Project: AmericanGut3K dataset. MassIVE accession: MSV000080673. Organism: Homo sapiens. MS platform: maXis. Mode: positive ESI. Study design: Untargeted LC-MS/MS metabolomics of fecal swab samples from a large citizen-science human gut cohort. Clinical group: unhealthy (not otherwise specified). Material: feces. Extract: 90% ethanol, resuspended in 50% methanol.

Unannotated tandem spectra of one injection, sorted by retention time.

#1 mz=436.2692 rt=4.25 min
(436.2671,100)
(209.0796,41)
(191.0669,7)
(147.0816,7)
(200.0844,7)
(222.1838,6)
(122.0348,6)
(277.1415,6)
(223.0976,6)
(241.0885,6)
(267.0907,6)
(286.1568,5)
(201.0906,5)
(285.1466,5)
(288.1413,5)
(327.1546,5)
(140.1095,5)
(147.0641,5)
(192.0751,5)
(217.0793,5)
(297.7072,5)
(137.0556,5)
(359.1857,4)
(328.1760,4)
(383.2143,4)
(127.0753,4)
(419.2671,4)
(144.0426,4)

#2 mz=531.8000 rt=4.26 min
(295.6761,100)
(287.1636,68)
(344.6623,53)
(296.1764,52)
(345.1619,32)
(418.2979,16)
(209.1149,13)
(222.1835,13)
(345.6596,11)
(296.6839,11)
(288.1742,10)
(238.1095,10)
(216.0893,9)
(297.1805,9)
(463.2481,7)
(517.3577,7)
(179.1080,7)
(492.2459,6)
(245.1481,6)
(357.2765,6)
(133.0841,6)
(147.1151,6)
(346.1595,6)
(140.1122,6)
(474.2399,6)
(433.3270,5)
(529.3405,5)
(137.0575,5)

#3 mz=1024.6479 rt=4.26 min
(552.4005,100)
(553.4034,32)
(436.3068,14)
(534.3927,8)
(554.4062,7)
(418.2955,7)
(437.3073,4)
(209.1171,4)
(535.3928,2)
(500.3408,1)
(419.2893,1)
(346.2390,1)

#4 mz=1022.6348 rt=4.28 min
(552.4005,100)
(553.4040,33)
(436.3036,12)
(534.3902,9)
(554.4047,7)
(209.1163,6)
(418.2960,5)
(437.3092,3)
(535.3912,3)
(419.2913,3)
(401.2672,2)
(500.3378,2)
(222.1848,1)
(117.1030,1)

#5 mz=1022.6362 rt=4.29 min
(552.4003,100)
(553.4039,32)
(436.3063,11)
(534.3907,7)
(418.2963,7)
(554.4045,5)
(209.1171,4)
(437.3096,3)
(535.3911,2)
(419.2949,2)
(222.1834,2)
(500.3351,1)

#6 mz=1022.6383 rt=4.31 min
(552.3997,100)
(553.4042,28)
(436.3047,14)
(534.3895,7)
(209.1152,5)
(554.4083,5)
(418.2933,5)
(437.3116,4)
(535.3912,3)
(419.2895,3)
(500.3404,2)
(222.1828,2)
(117.1025,1)
(518.3524,1)
(346.2357,1)

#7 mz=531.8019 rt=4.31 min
(344.6592,100)
(295.6768,93)
(287.1633,78)
(345.1635,44)
(296.1768,42)
(345.6626,19)
(133.0845,11)
(357.2775,11)
(296.6763,9)
(89.0586,9)
(288.1662,9)
(177.1131,8)
(418.2947,7)
(124.0794,7)
(278.1594,7)
(436.3051,7)
(474.2554,6)
(396.1986,6)
(121.1042,5)
(234.1022,5)
(275.1994,5)
(447.2451,5)
(175.1459,5)
(265.8156,5)
(144.0764,4)
(343.3838,4)
(87.0471,4)
(131.0710,4)

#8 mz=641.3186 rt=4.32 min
(641.3190,100)
(180.1016,78)
(301.1544,68)
(303.1734,53)
(181.1039,38)
(516.2420,32)
(308.1106,30)
(431.1813,24)
(133.0862,23)
(177.1116,22)
(639.3025,22)
(623.3124,21)
(429.1639,20)
(620.4343,19)
(400.2205,19)
(89.0573,17)
(393.1634,16)
(321.1461,16)
(121.0848,15)
(216.1047,14)
(624.3171,14)
(313.1208,14)
(134.0852,13)
(498.2211,13)
(213.1010,13)
(262.1090,13)
(174.0956,12)
(625.3292,12)

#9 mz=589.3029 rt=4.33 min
(589.3050,100)
(464.2187,47)
(466.2314,40)
(465.2249,40)
(346.1928,21)
(133.0847,17)
(406.2116,16)
(587.2905,16)
(421.2329,16)
(348.2058,15)
(177.1113,14)
(587.3870,13)
(300.1447,13)
(529.2212,13)
(265.1534,11)
(333.1834,11)
(407.2109,10)
(299.1353,10)
(420.2336,10)
(586.3887,10)
(180.1000,9)
(405.2032,9)
(573.2332,9)
(332.1819,9)
(463.2105,9)
(343.1685,8)
(290.1301,8)
(574.2376,8)

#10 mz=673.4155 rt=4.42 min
(673.4142,100)
(655.4023,14)
(299.1362,10)
(670.4372,10)
(562.3927,8)
(659.4404,8)
(262.1345,8)
(133.0855,7)
(317.2079,7)
(134.0861,7)
(177.1018,6)
(445.1680,6)
(671.3926,6)
(336.1966,6)
(204.0132,6)
(415.2876,6)
(671.3463,6)
(384.1172,5)
(100.0748,5)
(277.1422,5)
(332.2167,5)
(640.2169,5)
(177.0819,5)
(358.6927,5)
(483.2863,5)
(632.3810,5)
(180.1002,5)
(243.1625,5)

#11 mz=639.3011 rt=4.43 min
(639.3037,100)
(133.0843,86)
(89.0577,57)
(177.1117,47)
(301.1553,43)
(221.1372,37)
(431.1815,33)
(429.1645,26)
(636.3032,23)
(102.0661,22)
(199.1243,21)
(166.0902,21)
(516.2340,19)
(302.1588,19)
(155.0975,17)
(210.1126,15)
(265.1651,15)
(190.1180,14)
(146.0931,13)
(243.1486,13)
(117.0906,11)
(309.1969,11)
(87.0408,10)
(619.4177,10)
(168.1050,10)
(124.0797,10)
(637.2891,10)
(80.0541,10)

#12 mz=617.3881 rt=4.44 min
(617.3884,100)
(540.0019,19)
(475.9936,16)
(393.9725,13)
(477.9894,12)
(413.9733,11)
(331.9505,10)
(287.9451,9)
(289.9418,8)
(351.9606,8)
(558.0201,7)
(246.9239,7)
(574.3771,7)
(311.9506,6)
(177.1100,6)
(247.9307,6)
(269.9367,6)
(133.0828,5)
(455.9890,5)
(290.9244,5)
(178.1180,5)
(309.9478,4)
(599.3852,4)
(415.9690,4)
(274.9300,4)
(229.9203,4)
(308.9347,4)
(210.9200,4)

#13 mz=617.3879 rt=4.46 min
(617.3900,100)
(540.0058,56)
(245.9367,35)
(558.0170,30)
(247.9312,27)
(331.9522,20)
(393.9665,20)
(413.9744,18)
(477.9881,17)
(455.9891,16)
(267.9391,15)
(351.9612,14)
(475.9896,14)
(246.9222,14)
(349.9612,14)
(373.9620,12)
(329.9534,11)
(133.0828,11)
(309.9510,11)
(265.1548,10)
(285.9500,10)
(290.9208,10)
(212.9131,10)
(289.9420,10)
(228.9118,9)
(614.3845,9)
(265.9397,9)
(243.9382,8)

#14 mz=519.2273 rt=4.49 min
(517.2979,100)
(184.0751,35)
(519.2227,27)
(142.9361,25)
(517.2228,13)
(133.0831,11)
(342.1774,10)
(397.2738,8)
(183.0947,8)
(310.0988,7)
(406.2982,6)
(188.0974,6)
(89.0606,6)
(517.1879,6)
(388.2845,6)
(504.3863,6)
(401.2801,5)
(144.0875,5)
(119.0689,5)
(337.1712,5)
(227.1390,5)
(459.2914,4)
(480.2783,4)
(131.0667,4)
(265.1476,4)
(339.2224,4)
(464.2816,4)
(118.0873,4)

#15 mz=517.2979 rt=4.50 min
(517.3000,100)
(142.9376,20)
(459.2956,14)
(184.0764,8)
(461.2774,6)
(479.2823,6)
(515.3016,5)
(102.0676,4)
(255.2103,4)
(183.0975,4)
(225.1686,4)
(387.2327,4)
(399.3193,4)
(132.0730,4)
(394.2154,4)
(173.1216,3)
(177.1132,3)
(169.0957,3)
(353.1801,3)
(499.2416,3)
(288.1465,3)
(310.0960,3)
(140.1153,3)
(485.3667,3)
(131.0723,3)
(460.2145,3)
(80.0564,3)
(281.1250,3)

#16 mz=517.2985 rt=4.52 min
(517.2967,100)
(142.9379,36)
(479.2791,9)
(459.2962,9)
(461.2779,8)
(143.0828,7)
(133.0865,6)
(399.3242,6)
(89.0596,6)
(462.2825,6)
(131.0681,5)
(184.0753,5)
(379.1935,5)
(234.1538,4)
(515.3867,4)
(237.0975,4)
(225.1647,4)
(447.2992,4)
(342.1813,4)
(357.2832,4)
(159.1157,4)
(223.1703,4)
(389.2480,4)
(358.1120,3)
(188.8414,3)
(515.2655,3)
(285.0864,3)
(298.1831,3)

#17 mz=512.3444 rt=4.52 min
(131.0701,100)
(203.1282,21)
(413.2352,12)
(395.2203,9)
(142.9383,8)
(479.2774,8)
(459.2917,8)
(381.3098,8)
(265.1576,7)
(145.0996,7)
(495.3233,7)
(357.2727,6)
(414.2487,6)
(497.3283,6)
(319.1630,6)
(496.7961,5)
(221.1475,5)
(303.0539,5)
(431.2451,5)
(480.3978,5)
(240.0285,5)
(273.9415,5)
(453.1408,5)
(97.0899,4)
(144.0818,4)
(95.0500,4)
(146.0923,4)
(118.1025,4)

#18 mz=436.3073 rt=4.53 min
(436.3079,100)
(207.0907,25)
(397.2699,25)
(235.0963,24)
(209.1199,16)
(208.0931,16)
(190.0639,15)
(224.1621,15)
(203.1028,13)
(386.2641,13)
(180.0780,12)
(222.1881,12)
(387.2453,11)
(176.0575,11)
(163.0780,10)
(279.8863,10)
(189.0885,8)
(348.6583,8)
(279.3244,8)
(285.1815,8)
(179.0766,7)
(346.2329,7)
(302.2501,7)
(402.2794,7)
(428.8999,7)
(140.0780,7)
(178.1291,7)
(360.3187,7)

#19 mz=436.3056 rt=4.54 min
(436.3072,100)
(209.1144,40)
(207.0913,35)
(235.0954,22)
(419.2736,20)
(397.2718,18)
(190.0638,16)
(163.0724,13)
(309.1184,9)
(181.0847,8)
(398.2724,8)
(250.1030,8)
(369.2259,7)
(206.0859,6)
(407.2161,6)
(422.1789,6)
(142.0765,6)
(208.1686,6)
(261.1362,6)
(383.2560,6)
(417.3397,6)
(317.2097,5)
(305.1529,5)
(340.2671,5)
(401.2553,5)
(143.0509,5)
(172.0877,5)
(357.2368,5)

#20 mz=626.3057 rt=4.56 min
(623.0318,100)
(624.0333,21)
(624.2864,12)
(133.0843,11)
(177.1116,9)
(477.0007,7)
(541.0051,6)
(606.4170,6)
(624.4127,6)
(626.3123,6)
(248.9203,5)
(540.0107,5)
(89.0602,4)
(245.9383,4)
(274.9301,4)
(287.9442,4)
(246.9174,4)
(608.3085,4)
(228.9074,4)
(622.9457,3)
(508.3231,3)
(353.9510,3)
(393.9758,3)
(499.2294,3)
(80.0544,3)
(102.0660,3)
(269.9364,3)
(229.9205,3)

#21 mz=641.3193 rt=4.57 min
(301.1533,100)
(516.2402,54)
(639.3028,48)
(641.3170,38)
(89.0599,32)
(133.0859,26)
(431.1804,26)
(517.2359,23)
(429.1680,18)
(221.1379,17)
(302.1624,16)
(638.3080,15)
(275.1397,13)
(329.1499,13)
(432.1800,13)
(155.0973,12)
(273.1572,11)
(315.1961,10)
(498.2234,9)
(146.0925,9)
(209.1284,9)
(124.0793,9)
(255.1471,9)
(102.0655,8)
(243.1522,8)
(133.9132,7)
(289.1526,7)
(175.0951,7)

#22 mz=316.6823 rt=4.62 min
(316.6831,100)
(307.6777,22)
(195.1129,13)
(289.1114,11)
(137.0577,11)
(261.1453,9)
(260.1397,9)
(287.1656,7)
(195.1460,7)
(178.0890,7)
(216.1151,6)
(257.0194,6)
(218.0973,6)
(249.1113,6)
(199.1006,6)
(139.0353,5)
(249.1499,5)
(175.0746,5)
(238.0800,5)
(238.1880,5)
(189.0631,5)
(244.1058,5)
(178.9987,5)
(183.0722,5)
(207.1844,4)
(272.1506,4)
(309.1540,4)
(218.0297,4)

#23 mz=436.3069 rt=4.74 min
(207.0909,100)
(235.0969,85)
(180.0796,30)
(190.0640,25)
(206.0827,18)
(178.0761,17)
(208.0934,13)
(192.0670,11)
(236.0996,10)
(205.0745,10)
(436.3078,7)
(153.0687,7)
(203.0573,7)
(191.0701,7)
(181.0832,4)
(179.0744,3)
(163.0521,2)
(152.0618,2)
(393.1555,2)
(140.0506,2)
(209.1166,2)
(167.0728,2)
(166.0656,1)
(365.1505,1)
(165.0693,1)
(177.0699,1)
(185.0464,1)
(154.0709,1)

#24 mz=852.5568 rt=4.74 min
(852.5496,100)
(418.2935,24)
(133.0844,23)
(196.1291,15)
(209.1184,14)
(485.2958,14)
(850.5414,13)
(534.3857,12)
(285.1880,11)
(714.4609,10)
(291.1927,10)
(830.4278,9)
(542.9744,9)
(225.1640,8)
(737.4499,8)
(317.2134,8)
(180.0983,7)
(257.1262,7)
(287.2224,7)
(553.3290,7)
(509.0727,7)
(222.1325,7)
(329.2146,7)
(351.1279,6)
(359.1446,6)
(411.1492,6)
(624.9308,6)
(825.4056,6)

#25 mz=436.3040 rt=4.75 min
(235.0971,100)
(207.0908,82)
(436.3054,21)
(180.0800,21)
(190.0643,15)
(236.1016,12)
(206.0841,10)
(208.0945,9)
(203.0581,7)
(178.0757,7)
(192.0676,6)
(191.0708,6)
(153.0690,6)
(205.0744,4)
(181.0845,4)
(209.1160,3)
(177.0889,2)
(179.0748,2)
(167.0730,2)
(137.0582,2)
(419.2825,2)
(163.0556,2)
(152.0607,2)
(164.0606,2)
(154.0721,1)
(346.2328,1)
(193.0738,1)
(171.0653,1)

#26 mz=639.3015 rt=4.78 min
(639.2988,100)
(301.1551,61)
(637.2912,47)
(133.0857,32)
(431.1834,31)
(177.1077,29)
(429.1654,25)
(516.2386,21)
(89.0602,17)
(117.0901,15)
(302.1631,12)
(413.1694,12)
(168.1094,12)
(80.0531,11)
(411.1504,11)
(283.1579,11)
(221.1345,10)
(637.3979,10)
(243.1528,10)
(636.3977,10)
(271.1367,9)
(432.1795,9)
(325.1520,9)
(259.1580,9)
(146.0928,8)
(254.1634,8)
(287.1389,8)
(255.2081,8)

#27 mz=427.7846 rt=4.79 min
(418.2652,100)
(419.2726,74)
(418.7666,73)
(419.7736,26)
(180.1029,13)
(355.2593,13)
(283.2042,13)
(425.2004,11)
(425.2466,11)
(209.1170,11)
(373.2768,10)
(417.7583,10)
(173.0992,10)
(391.2821,10)
(418.8162,9)
(426.1978,9)
(133.1019,8)
(170.0092,8)
(226.1393,8)
(395.7651,8)
(297.1057,8)
(398.4776,8)
(316.7133,7)
(136.0287,7)
(163.0806,7)
(166.0832,7)
(183.1327,7)
(261.1653,7)

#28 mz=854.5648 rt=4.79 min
(852.5448,100)
(854.5613,72)
(291.1955,9)
(534.3854,8)
(180.1011,7)
(418.2957,7)
(535.3919,6)
(219.1358,5)
(737.4526,5)
(728.4645,5)
(133.0834,5)
(738.4596,4)
(292.1961,4)
(713.4437,4)
(669.4169,4)
(834.5510,4)
(373.2748,4)
(836.5708,4)
(209.1165,4)
(739.4738,4)
(835.5615,4)
(597.3613,4)
(244.1440,3)
(485.3112,3)
(852.4532,3)
(852.4017,3)
(545.3489,3)
(419.2919,3)

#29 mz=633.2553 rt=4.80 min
(633.2599,100)
(630.4038,93)
(299.1371,75)
(301.1564,31)
(631.4174,31)
(89.0598,28)
(226.1053,24)
(231.1094,17)
(327.1255,17)
(214.1120,16)
(255.1084,16)
(133.0859,14)
(429.1642,14)
(189.1022,13)
(227.1180,13)
(284.1121,13)
(301.1192,13)
(285.1216,13)
(430.1636,13)
(142.9409,12)
(274.1578,12)
(300.1429,12)
(314.8196,12)
(455.2034,12)
(408.7832,11)
(631.3029,11)
(139.1094,11)
(199.0973,11)

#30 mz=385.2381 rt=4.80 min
(385.2410,100)
(175.1067,17)
(339.2205,16)
(369.2382,14)
(128.0620,13)
(383.2802,13)
(183.0872,12)
(325.2031,12)
(231.1362,12)
(233.1538,11)
(267.2157,11)
(377.2310,11)
(298.0632,10)
(159.0776,10)
(181.1005,10)
(383.1914,10)
(374.7461,9)
(122.0960,9)
(134.9292,9)
(383.2506,9)
(159.1037,9)
(221.1591,8)
(323.1998,8)
(361.0360,8)
(136.9323,8)
(169.0979,8)
(125.0156,8)
(146.0400,8)

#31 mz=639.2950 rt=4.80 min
(639.2996,100)
(301.1556,59)
(516.2359,29)
(431.1783,28)
(637.2883,26)
(429.1638,25)
(302.1593,10)
(329.1471,10)
(430.1636,10)
(257.1283,9)
(273.1587,9)
(432.1832,8)
(209.1326,8)
(303.1307,6)
(517.2327,6)
(401.1649,6)
(242.1400,5)
(328.1403,5)
(287.1412,5)
(135.0455,4)
(269.1211,4)
(125.0779,4)
(300.1423,4)
(402.1813,4)
(413.1673,4)
(403.1500,4)
(622.2983,4)
(177.1107,4)

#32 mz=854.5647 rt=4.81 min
(852.5497,100)
(854.5634,71)
(291.1950,14)
(418.2952,11)
(209.1175,10)
(485.2985,9)
(195.1117,6)
(736.4392,6)
(235.1333,6)
(534.3795,6)
(180.0985,5)
(244.1567,5)
(317.2147,5)
(222.1849,5)
(535.3871,5)
(179.0680,5)
(517.3620,5)
(837.5561,5)
(851.5441,5)
(177.0949,4)
(738.4775,4)
(562.3926,4)
(196.1293,4)
(613.3765,4)
(535.3013,4)
(373.2716,4)
(728.4703,4)
(669.4399,4)

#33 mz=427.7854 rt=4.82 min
(419.2684,100)
(418.2664,95)
(418.7697,79)
(419.7764,55)
(126.0911,21)
(195.1131,21)
(409.7678,18)
(426.2264,18)
(117.0996,18)
(159.1134,18)
(396.2790,18)
(137.0578,17)
(419.2028,16)
(409.2630,14)
(175.0932,14)
(301.1571,14)
(163.1525,13)
(166.0805,13)
(196.1224,13)
(240.1259,12)
(425.3278,12)
(189.0878,12)
(176.0945,11)
(309.2340,11)
(321.6872,11)
(212.0875,11)
(302.1429,11)
(190.0399,10)

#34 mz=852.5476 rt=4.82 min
(852.5456,100)
(209.1177,11)
(291.1944,8)
(534.3882,7)
(535.3989,6)
(180.1002,6)
(418.2944,5)
(836.5474,4)
(168.1008,4)
(728.4618,4)
(850.5473,4)
(485.2953,4)
(195.1117,4)
(738.4741,3)
(711.4838,3)
(177.0896,3)
(317.2138,3)
(500.3442,3)
(501.3491,3)
(346.2362,3)
(736.4495,2)
(834.5383,2)
(303.1672,2)
(837.5270,2)
(285.1505,2)
(222.1837,2)
(849.4142,2)
(301.1568,2)

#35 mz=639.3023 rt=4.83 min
(639.3031,100)
(301.1515,55)
(429.1700,46)
(431.1830,35)
(637.2796,21)
(302.1582,20)
(329.1546,20)
(516.2344,17)
(517.2361,14)
(259.1396,13)
(430.1641,11)
(371.1736,9)
(545.2948,8)
(149.0230,7)
(345.1513,7)
(133.0836,6)
(250.1100,6)
(366.1339,6)
(622.2938,6)
(311.2548,6)
(636.4094,6)
(637.4277,6)
(285.1199,6)
(321.1480,6)
(260.1581,5)
(383.0306,5)
(545.6497,5)
(432.1895,5)

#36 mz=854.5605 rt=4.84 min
(852.5515,100)
(854.5630,48)
(418.2934,13)
(534.3900,12)
(291.1931,9)
(180.1008,9)
(485.3008,7)
(209.1209,7)
(738.4644,6)
(736.4563,6)
(195.1129,6)
(613.3832,6)
(194.1010,5)
(517.3663,5)
(222.1834,5)
(737.4561,5)
(419.2961,4)
(669.4261,4)
(553.3214,4)
(346.2352,4)
(177.0905,4)
(221.1279,4)
(834.5419,4)
(195.0927,4)
(226.1456,3)
(203.0975,3)
(836.5345,3)
(545.3619,3)

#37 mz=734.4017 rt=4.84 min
(734.4035,100)
(492.2400,29)
(265.1500,25)
(644.3965,14)
(541.3591,11)
(542.3587,9)
(330.2011,8)
(614.3784,8)
(731.4755,8)
(266.1539,6)
(313.1963,5)
(630.3779,5)
(349.1656,5)
(645.3904,5)
(508.0649,4)
(508.5181,4)
(456.2137,4)
(417.1540,4)
(695.4245,4)
(125.0825,4)
(253.1289,4)
(276.0814,4)
(557.3674,4)
(692.4216,4)
(556.3663,4)
(226.1187,4)
(265.0056,4)
(494.3337,4)

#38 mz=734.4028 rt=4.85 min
(734.4058,100)
(492.2379,30)
(265.1536,22)
(644.3820,16)
(614.3798,14)
(330.2038,14)
(541.3626,13)
(730.4792,12)
(456.2249,9)
(731.4722,8)
(133.0835,8)
(542.3712,7)
(331.2092,7)
(254.1684,7)
(730.5270,6)
(207.1092,6)
(146.0954,6)
(251.0981,6)
(164.0336,6)
(493.2371,5)
(731.2739,5)
(355.2564,5)
(730.7361,4)
(692.4330,4)
(615.3689,4)
(645.4144,4)
(385.0428,4)
(161.0629,4)

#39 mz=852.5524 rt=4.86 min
(852.5478,100)
(418.2950,15)
(209.1156,10)
(485.3019,9)
(291.1934,8)
(534.3884,8)
(195.1124,8)
(168.1011,7)
(500.3368,7)
(419.2989,7)
(736.4482,6)
(834.5359,6)
(850.5407,6)
(836.5507,6)
(177.0898,5)
(737.4519,5)
(219.1399,4)
(501.3305,4)
(729.4872,4)
(535.3980,4)
(317.2140,4)
(315.2304,3)
(180.1010,3)
(189.0898,3)
(398.2657,3)
(669.4280,3)
(709.4545,3)
(713.4536,3)

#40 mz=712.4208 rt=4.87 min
(712.4193,100)
(694.4107,99)
(587.3731,55)
(209.1146,46)
(604.4005,40)
(695.4131,31)
(500.3340,29)
(605.4039,27)
(696.4069,26)
(460.3049,24)
(488.2984,24)
(592.4012,23)
(501.3350,21)
(151.0770,21)
(517.3319,20)
(401.2686,19)
(177.0880,15)
(373.2675,15)
(593.3988,15)
(291.1937,14)
(317.2088,14)
(472.3416,14)
(277.1741,13)
(588.3768,12)
(219.1391,12)
(196.1335,12)
(676.4125,12)
(178.1155,11)

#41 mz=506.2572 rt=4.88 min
(506.2565,100)
(488.2445,11)
(489.2469,5)
(470.2418,4)
(460.2586,4)
(133.1030,3)
(121.1003,3)
(367.2409,3)
(197.1289,2)
(443.2244,2)
(132.0092,2)
(406.2130,2)
(341.2618,2)
(471.2383,2)
(199.1458,2)
(243.1175,2)
(183.1193,2)
(248.1816,2)
(442.2363,2)
(490.2508,2)
(325.2158,2)
(347.2204,2)
(158.0204,2)
(444.2608,2)
(198.1286,2)
(221.1334,2)
(251.1758,2)
(361.2230,2)

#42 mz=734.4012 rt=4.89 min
(734.3997,100)
(492.2395,17)
(644.3909,16)
(541.3574,15)
(265.1495,15)
(493.2440,12)
(330.2020,10)
(614.3724,10)
(293.1819,7)
(89.0588,7)
(556.3793,6)
(645.3864,6)
(732.5055,5)
(732.4429,4)
(207.1096,4)
(542.3646,4)
(142.9390,4)
(731.4893,4)
(402.2193,4)
(456.2138,4)
(615.3772,4)
(692.4449,4)
(124.0791,3)
(245.1308,3)
(332.8418,3)
(529.3732,3)
(265.0678,3)
(626.3797,3)

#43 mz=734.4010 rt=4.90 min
(734.4019,100)
(265.1514,16)
(492.2341,16)
(644.3875,8)
(541.3548,8)
(330.1998,7)
(221.1367,5)
(309.1904,4)
(456.2181,4)
(493.2358,4)
(615.4056,4)
(630.3630,3)
(730.4836,3)
(490.1453,3)
(584.3760,3)
(614.3702,3)
(645.3995,3)
(159.1222,3)
(542.3709,3)
(217.0836,2)
(331.2275,2)
(500.3572,2)
(575.9533,2)
(598.3873,2)
(336.1193,2)
(469.2374,2)
(101.0676,2)
(274.1925,2)

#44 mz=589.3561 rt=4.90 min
(589.3599,100)
(180.1011,45)
(303.1726,43)
(89.0610,15)
(422.2078,13)
(569.3820,8)
(468.2394,8)
(343.1597,8)
(440.2393,7)
(587.3817,7)
(586.2768,6)
(383.1951,6)
(507.2141,6)
(156.0680,6)
(438.2731,6)
(172.9875,5)
(437.2050,5)
(464.2329,5)
(471.1293,5)
(252.1566,5)
(508.3097,5)
(548.2515,5)
(229.0886,5)
(313.1905,5)
(498.2276,5)
(284.1554,5)
(421.2501,5)
(531.3530,5)

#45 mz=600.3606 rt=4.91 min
(600.3588,100)
(180.1021,53)
(597.3431,13)
(305.1905,11)
(556.3738,10)
(181.1114,6)
(387.1808,4)
(256.9767,4)
(557.3799,4)
(570.2811,4)
(207.0913,4)
(135.0420,3)
(598.2890,3)
(144.9339,3)
(197.1245,3)
(238.9607,3)
(385.1732,3)
(133.0889,3)
(574.6401,3)
(373.2495,3)
(299.0933,3)
(359.2950,3)
(370.1071,3)
(484.2599,3)
(597.4204,3)
(109.0611,3)
(218.1173,3)
(306.1868,3)

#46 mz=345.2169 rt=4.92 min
(345.2148,100)
(285.1993,52)
(184.0737,28)
(219.0763,23)
(284.2047,23)
(185.0698,18)
(170.0590,16)
(146.0595,14)
(147.0561,10)
(161.0672,10)
(286.2010,9)
(201.0633,9)
(121.0991,9)
(199.0927,8)
(145.0545,8)
(200.1015,7)
(77.0058,7)
(198.1066,7)
(172.0401,6)
(148.1216,6)
(202.0556,6)
(343.1854,6)
(300.2034,6)
(288.1882,6)
(187.0879,6)
(296.0547,6)
(278.1229,6)
(319.0081,6)

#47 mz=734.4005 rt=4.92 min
(734.4026,100)
(265.1520,24)
(492.2387,21)
(330.2035,17)
(644.3853,17)
(541.3580,12)
(645.3990,7)
(586.3861,5)
(557.3556,4)
(542.3663,4)
(630.3755,4)
(272.1427,4)
(615.3674,4)
(493.2416,4)
(597.3092,3)
(714.4105,3)
(732.4058,3)
(346.1388,3)
(616.3702,3)
(732.5825,3)
(543.3683,3)
(605.4053,3)
(137.0638,2)
(147.0546,2)
(498.2883,2)
(132.0829,2)
(167.2117,2)
(201.1277,2)

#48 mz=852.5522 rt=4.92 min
(852.5517,100)
(418.2944,14)
(534.3920,13)
(291.1940,12)
(834.5438,7)
(180.1011,7)
(222.1842,7)
(850.5306,6)
(209.1166,5)
(535.3907,5)
(292.1977,5)
(737.4540,4)
(177.0907,4)
(595.3641,4)
(317.2053,4)
(223.1897,4)
(597.3526,4)
(208.1716,3)
(485.3024,3)
(613.3848,3)
(728.4768,3)
(194.1035,3)
(669.4243,3)
(213.1232,3)
(213.1536,3)
(285.1803,3)
(226.1425,3)
(472.3636,3)

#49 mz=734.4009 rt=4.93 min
(734.4023,100)
(265.1520,26)
(330.2020,21)
(541.3550,21)
(492.2470,19)
(644.3915,17)
(614.3804,12)
(630.3723,5)
(331.2166,5)
(645.3950,5)
(494.2439,4)
(694.4043,4)
(117.0931,4)
(542.3621,4)
(731.3906,4)
(713.4056,4)
(515.3049,3)
(317.2125,3)
(345.2177,3)
(642.7404,3)
(493.2317,3)
(587.3559,3)
(209.1113,3)
(528.3011,3)
(626.3833,3)
(216.1070,3)
(540.3541,3)
(630.3025,3)

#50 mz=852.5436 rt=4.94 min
(852.5469,100)
(209.1161,17)
(418.2981,14)
(534.3929,8)
(850.5206,8)
(291.1928,6)
(736.4554,6)
(834.5479,6)
(728.4683,6)
(168.1030,5)
(835.5398,5)
(180.0995,4)
(836.5438,4)
(501.3498,4)
(195.1141,4)
(500.3595,4)
(419.2979,4)
(713.4549,4)
(517.3729,3)
(292.1986,3)
(168.1390,3)
(553.3124,3)
(289.1784,3)
(738.4656,3)
(177.1013,3)
(612.3717,3)
(485.3088,3)
(595.3660,3)

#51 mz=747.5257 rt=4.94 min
(747.5308,100)
(622.4447,39)
(209.1176,29)
(623.4467,29)
(506.3620,27)
(604.4303,17)
(500.3310,17)
(605.4465,10)
(710.4796,9)
(728.5120,9)
(317.2154,9)
(745.5237,9)
(291.1766,8)
(628.3949,8)
(645.0381,8)
(203.1155,7)
(206.7982,7)
(506.3173,7)
(196.1295,6)
(418.2905,6)
(301.1439,6)
(507.3439,6)
(729.5389,6)
(279.8131,6)
(418.2786,6)
(586.1323,6)
(602.4123,6)
(197.1842,6)
